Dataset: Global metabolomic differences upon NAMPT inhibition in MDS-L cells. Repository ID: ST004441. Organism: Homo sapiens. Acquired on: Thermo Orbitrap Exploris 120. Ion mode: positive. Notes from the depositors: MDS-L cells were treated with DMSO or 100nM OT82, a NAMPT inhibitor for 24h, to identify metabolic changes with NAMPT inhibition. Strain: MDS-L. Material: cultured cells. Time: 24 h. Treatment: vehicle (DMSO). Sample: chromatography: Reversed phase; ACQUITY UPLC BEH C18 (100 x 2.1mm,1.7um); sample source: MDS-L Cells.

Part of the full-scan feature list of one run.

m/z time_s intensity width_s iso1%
141.091 30 2.7e4 29 -
101.011 31 8.7e4 3 -
131.534 31 2.6e4 3 -
113.030 31 2.5e4 8 -
128.107 31 2.5e4 32 -
181.951 31 2.5e4 9 -
120.028 31 5.4e4 2 -
74.060 31 3.8e4 13 -
249.957 31 2.9e4 8 -
173.165 31 2.4e4 27 -
159.965 32 1.0e5 25 -
466.817 32 3.0e4 18 -
243.159 32 2.8e4 30 -
173.081 32 2.6e4 2 -
117.530 32 2.5e4 10 -
481.817 32 4.4e4 10 -
299.889 32 3.6e4 18 -
101.012 33 9.8e4 5 -
112.520 33 5.8e4 2 -
174.977 33 4.4e4 25 -
79.520 33 2.9e4 9 -
224.063 33 2.5e4 21 -
485.812 33 1.6e5 18 23
483.817 33 3.5e4 7 -
468.802 33 3.3e4 7 -
184.961 33 6.7e4 25 -
163.940 33 4.6e4 24 -
270.887 33 3.0e4 25 -
91.054 33 2.9e4 9 -
354.932 33 2.7e4 11 -
291.640 34 7.1e4 4 -
217.003 34 4.9e4 23 -
490.818 34 2.9e4 17 -
307.653 34 3.7e5 3 25
200.766 34 2.0e5 3 27
176.092 34 8.0e4 3 -
308.134 34 4.2e4 3 -
94.545 34 1.1e5 1 -
300.645 34 5.4e4 4 -
199.434 34 3.5e4 3 -
252.886 34 2.7e4 7 -
343.145 34 2.0e5 2 25
467.801 34 1.5e5 18 -
220.111 34 3.7e4 3 -
168.444 34 2.8e4 2 -
95.044 35 3.9e5 2 -
72.028 35 1.4e5 2 -
89.545 35 9.6e4 2 -
255.939 35 8.7e4 2 -
103.053 35 6.3e4 2 -
97.552 35 4.1e4 2 -
91.009 35 4.0e4 4 -
465.806 35 3.9e4 4 -
169.998 35 3.6e4 27 -
168.051 35 3.5e4 2 -
203.007 35 3.1e4 1 -
177.975 35 3.1e4 3 -
299.258 35 3.1e4 31 -
142.086 35 2.7e4 2 -
110.009 35 3.3e5 2 13
74.531 35 2.8e5 2 -
94.547 35 1.9e5 2 -
152.036 35 1.7e5 2 -
110.522 35 1.3e5 2 -
143.959 35 1.3e5 25 -
132.077 35 8.5e4 2 -
74.033 35 8.1e4 2 -
169.046 35 8.0e4 2 -
129.020 35 7.9e4 3 -
146.030 35 7.7e4 2 -
103.552 35 6.0e4 2 -
227.944 35 5.3e4 2 -
85.045 35 4.8e4 1 -
71.531 35 4.8e4 1 -
82.040 35 3.3e4 2 -
273.950 35 3.2e4 1 -
265.016 35 3.1e4 1 -
80.034 35 2.9e4 1 -
102.022 35 2.4e4 2 -
123.040 35 4.2e5 2 14
94.546 35 3.0e5 2 -
96.553 35 2.9e5 2 -
74.032 35 2.6e5 2 -
91.543 35 1.7e5 2 -
71.529 35 9.9e4 2 -
141.051 35 9.0e4 2 -
82.014 35 7.9e4 2 -
244.947 35 6.3e4 2 -
242.000 35 5.4e4 2 -
118.035 35 3.8e4 2 -
134.045 35 3.2e4 2 -
167.977 35 2.9e4 19 -
65.073 36 3.0e5 3 -
112.112 36 3.0e5 3 -
93.602 36 2.0e5 2 -
85.089 36 1.9e5 2 -
100.025 36 1.9e5 2 -
84.038 36 1.2e5 2 -
101.012 36 9.0e4 1 -
250.960 36 8.0e4 2 -
